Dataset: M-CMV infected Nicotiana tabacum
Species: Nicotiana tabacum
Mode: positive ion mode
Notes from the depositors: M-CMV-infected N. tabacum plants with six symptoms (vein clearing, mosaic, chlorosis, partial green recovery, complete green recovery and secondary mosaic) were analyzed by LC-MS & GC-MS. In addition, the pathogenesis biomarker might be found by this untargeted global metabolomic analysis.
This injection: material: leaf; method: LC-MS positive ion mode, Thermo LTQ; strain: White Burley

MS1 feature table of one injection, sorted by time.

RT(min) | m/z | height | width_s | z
3.39 | 262.2 | 1.2e4 | 3 | -
3.39 | 445.4 | 1.2e4 | 5 | -
3.40 | 270.3 | 3.5e4 | 3 | -
3.40 | 91.0 | 2.3e4 | 49 | -
3.40 | 411.3 | 2.1e4 | 2 | -
3.40 | 272.2 | 1.8e4 | 5 | -
3.40 | 229.2 | 1.4e4 | 3 | -
3.40 | 309.4 | 1.3e4 | 21 | -
3.40 | 458.4 | 1.3e4 | 4 | -
3.40 | 412.3 | 1.3e4 | 3 | -
3.40 | 440.8 | 1.2e4 | 5 | -
3.40 | 435.4 | 1.1e4 | 4 | -
3.40 | 541.7 | 1.1e4 | 3 | -
3.40 | 344.3 | 1.9e4 | 3 | -
3.40 | 92.2 | 1.5e4 | 17 | -
3.40 | 252.1 | 1.1e4 | 3 | -
3.40 | 431.4 | 1.1e4 | 5 | -
3.41 | 538.1 | 5.6e4 | 2 | -
3.41 | 543.4 | 2.2e4 | 2 | 1
3.41 | 357.3 | 1.9e4 | 2 | -
3.41 | 519.2 | 1.9e4 | 3 | -
3.41 | 393.3 | 1.4e4 | 2 | -
3.41 | 541.3 | 1.4e4 | 4 | -
3.41 | 381.4 | 1.4e4 | 3 | -
3.41 | 329.3 | 1.1e4 | 4 | -
3.42 | 718.2 | 3.7e4 | 4 | 1
3.42 | 552.1 | 1.4e4 | 2 | 1
3.42 | 523.7 | 1.3e4 | 4 | -
3.42 | 378.4 | 1.2e4 | 3 | -
3.42 | 501.7 | 1.1e4 | 4 | -
3.43 | 573.4 | 1.5e4 | 3 | -
3.43 | 740.6 | 1.4e4 | 4 | 1
3.43 | 100.0 | 1.1e4 | 21 | -
3.43 | 303.5 | 3.4e4 | 5 | -
3.43 | 370.3 | 1.1e4 | 2 | -
3.44 | 714.6 | 2.6e4 | 2 | 1
3.45 | 173.1 | 4.3e4 | 2 | -
3.45 | 105.2 | 2.9e4 | 6 | -
3.45 | 295.2 | 1.6e4 | 11 | -
3.46 | 224.2 | 1.3e4 | 21 | -
